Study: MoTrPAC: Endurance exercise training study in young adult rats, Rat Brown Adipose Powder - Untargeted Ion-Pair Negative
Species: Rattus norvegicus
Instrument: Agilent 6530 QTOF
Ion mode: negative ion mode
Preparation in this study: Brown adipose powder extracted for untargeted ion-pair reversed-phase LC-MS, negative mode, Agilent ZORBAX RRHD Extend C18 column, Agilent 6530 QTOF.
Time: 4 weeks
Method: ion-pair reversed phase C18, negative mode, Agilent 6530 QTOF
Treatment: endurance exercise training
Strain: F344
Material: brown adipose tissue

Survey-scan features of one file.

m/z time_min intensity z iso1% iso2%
111.021 2.46 4.7e3 - - -
472.126 2.46 4.0e3 - - -
554.128 2.46 3.8e3 - - -
576.105 2.46 3.2e3 - - -
512.080 2.46 3.0e3 - - -
536.057 2.46 3.0e3 - - -
560.144 2.46 2.7e3 - - -
490.097 2.46 2.6e3 - - -
345.991 2.46 2.6e3 - - -
303.943 2.46 2.6e3 - - -
681.143 2.46 2.4e3 - - -
289.080 2.46 2.1e3 - - -
488.051 2.46 2.1e3 - - -
521.051 2.46 1.9e3 - - -
534.085 2.48 5.9e3 - - -
552.059 2.48 5.5e3 - - -
546.042 2.48 4.7e3 - - -
628.044 2.48 4.2e3 1 36 -
540.103 2.48 3.4e3 - - -
115.921 2.48 3.4e3 - - -
634.062 2.48 3.2e3 - - -
143.992 2.48 3.0e3 - - -
347.047 2.48 2.4e3 - - -
467.952 2.48 2.0e3 - - -
427.994 2.48 1.9e3 - - -
646.017 2.48 1.8e3 - - -
401.052 2.50 6.4e3 - - -
441.007 2.50 5.9e3 1 27 44
423.033 2.50 5.3e3 - - -
382.981 2.50 3.8e3 - - -
407.069 2.50 3.6e3 - - -
616.085 2.50 2.9e3 - - -
371.084 2.50 2.8e3 - - -
588.029 2.50 2.8e3 - - -
483.054 2.50 2.7e3 - - -
412.066 2.50 2.1e3 - - -
429.050 2.50 2.0e3 - - -
385.948 2.50 1.9e3 - - -
458.930 2.50 1.9e3 - - -
670.035 2.50 1.9e3 - - -
158.939 2.51 7.6e3 - - -
505.035 2.51 3.3e3 - - -
627.018 2.51 2.0e3 - - -
449.978 2.51 1.9e3 - - -
582.008 2.51 1.9e3 - - -
550.952 2.51 1.8e3 - - -
523.008 2.53 3.1e3 - - -
216.854 2.55 9.5e3 - - -
621.000 2.55 3.9e3 - - -
436.073 2.55 2.0e3 - - -
639.976 2.55 1.9e3 - - -
664.009 2.55 1.8e3 - - -
656.952 2.56 3.5e3 - - -
640.967 2.56 3.2e3 - - -
550.889 2.56 2.9e3 - - -
592.938 2.56 2.9e3 - - -
720.973 2.56 2.7e3 - - -
680.959 2.56 2.4e3 - - -
796.963 2.56 2.1e3 - - -
557.974 2.56 1.9e3 - - -
463.012 2.58 8.7e3 - - -
456.995 2.58 6.1e3 - - -
558.966 2.58 4.5e3 1 36 -
545.014 2.58 4.1e3 - - -
562.986 2.58 3.4e3 - - -
492.947 2.58 3.4e3 - - -
400.978 2.58 2.9e3 1 36 -
387.026 2.58 2.8e3 - - -
714.956 2.58 2.7e3 - - -
732.933 2.58 2.4e3 - - -
334.977 2.58 2.4e3 - - -
435.964 2.58 2.1e3 - - -
347.945 2.58 2.0e3 - - -
436.950 2.58 1.9e3 - - -
316.979 2.60 6.5e3 - - -
538.997 2.60 5.8e3 - - -
574.951 2.60 4.0e3 - - -
580.986 2.60 4.0e3 1 34 -
482.983 2.60 3.7e3 1 37 37
217.854 2.60 3.2e3 - - -
632.957 2.60 3.2e3 - - -
554.876 2.60 2.7e3 1 43 -
714.961 2.60 2.5e3 - - -
378.904 2.60 2.4e3 - - -
429.950 2.60 2.4e3 - - -
734.916 2.60 2.2e3 - - -
674.943 2.60 2.1e3 - - -
536.911 2.60 2.1e3 - - -
390.862 2.60 2.0e3 - - -
692.913 2.60 1.9e3 - - -
314.873 2.60 1.9e3 - - -
522.969 2.60 1.8e3 - - -
514.956 2.60 1.8e3 - - -
374.994 2.61 7.8e3 1 14 -
498.983 2.61 4.9e3 - - -
476.964 2.61 3.6e3 1 30 -
296.900 2.61 2.7e3 - - -
703.001 2.61 2.4e3 - - -
658.940 2.61 2.3e3 - - -
611.924 2.61 2.0e3 - - -
610.905 2.61 1.9e3 - - -
556.971 2.63 8.4e3 - - -
638.974 2.63 5.5e3 - - -
516.955 2.63 4.9e3 - - -
510.935 2.63 3.9e3 - - -
616.925 2.63 3.1e3 - - -
534.927 2.63 2.7e3 - - -
512.935 2.63 2.2e3 - - -
816.930 2.63 2.1e3 - - -
472.869 2.63 2.0e3 - - -
460.911 2.63 2.0e3 - - -
756.944 2.63 1.9e3 - - -
696.986 2.63 1.8e3 - - -
398.982 2.65 8.5e3 - - -
480.985 2.65 7.6e3 1 23 -
392.965 2.65 6.4e3 - - -
422.998 2.65 4.9e3 - - -
505.000 2.65 4.1e3 - - -
576.940 2.65 3.2e3 - - -
416.978 2.65 3.2e3 - - -
394.962 2.65 2.9e3 - - -
494.936 2.65 2.5e3 - - -
662.987 2.65 2.0e3 - - -
600.955 2.65 2.0e3 - - -
644.988 2.65 1.8e3 - - -
628.875 2.65 1.8e3 - - -
474.968 2.66 7.5e3 1 25 -
532.924 2.66 3.4e3 - - -
511.952 2.66 2.8e3 - - -
318.976 2.66 2.7e3 - - -
552.885 2.66 2.4e3 - - -
440.969 2.66 2.1e3 - - -
370.922 2.66 1.9e3 - - -
696.920 2.66 1.8e3 - - -
594.935 2.66 1.8e3 - - -
534.922 2.68 2.6e3 - - -
636.876 2.68 2.2e3 - - -
518.950 2.68 2.2e3 - - -
529.922 2.68 2.0e3 - - -
452.919 2.68 2.0e3 - - -
598.957 2.70 3.2e3 - - -
232.870 2.70 3.1e3 - - -
450.923 2.70 2.4e3 - - -
587.003 2.70 2.1e3 - - -
374.927 2.71 2.2e3 - - -
432.955 2.73 2.0e3 - - -
534.916 2.79 2.0e3 - - -
129.061 2.99 5.4e3 - - -
305.023 2.99 3.7e3 1 24 -
327.005 2.99 2.7e3 - - -
287.050 3.01 2.8e3 - - -
369.052 3.01 2.0e3 - - -
387.118 3.09 5.3e3 - - -
409.100 3.09 2.0e3 - - -
276.942 3.13 3.3e3 - - -
358.945 3.13 2.3e3 - - -
616.921 3.16 2.0e3 - - -
296.096 3.18 1.9e3 - - -
518.951 3.19 2.3e3 1 26 -
370.913 3.19 1.9e3 - - -
429.949 3.21 2.3e3 - - -
492.944 3.21 2.3e3 - - -
440.961 3.21 2.1e3 - - -
580.985 3.24 2.8e3 - - -
368.923 3.26 2.3e3 - - -
452.915 3.26 1.9e3 - - -
598.956 3.28 3.4e3 - - -
435.964 3.29 2.6e3 - - -
522.962 3.29 1.9e3 - - -
416.979 3.31 3.2e3 - - -
510.935 3.31 2.6e3 - - -
574.949 3.31 2.5e3 - - -
534.916 3.31 2.5e3 - - -
447.920 3.31 2.2e3 - - -
334.977 3.33 2.9e3 - - -
592.940 3.33 2.4e3 - - -
352.947 3.34 1.9e3 - - -
450.923 3.36 1.9e3 - - -
616.931 3.36 1.9e3 - - -
340.994 3.39 3.8e3 - - -
410.938 3.39 2.8e3 - - -
534.924 3.49 2.1e3 - - -
434.950 3.53 4.2e3 - - -
189.957 3.53 1.8e3 - - -
59.015 3.54 2.9e3 - - -
365.919 3.56 2.4e3 - - -
267.935 3.56 2.0e3 - - -
498.983 3.58 3.7e3 - - -
505.000 3.58 2.4e3 - - -
529.923 3.58 2.3e3 - - -
291.989 3.59 4.5e3 - - -
443.036 3.61 5.9e3 1 22 45
383.014 3.61 3.0e3 - - -
431.080 3.61 2.9e3 - - -
482.980 3.61 2.8e3 - - -
465.017 3.61 2.7e3 - - -
507.066 3.63 3.9e3 1 18 -
557.136 3.63 3.3e3 - - -
249.978 3.63 2.9e3 - - -
511.951 3.63 2.3e3 - - -
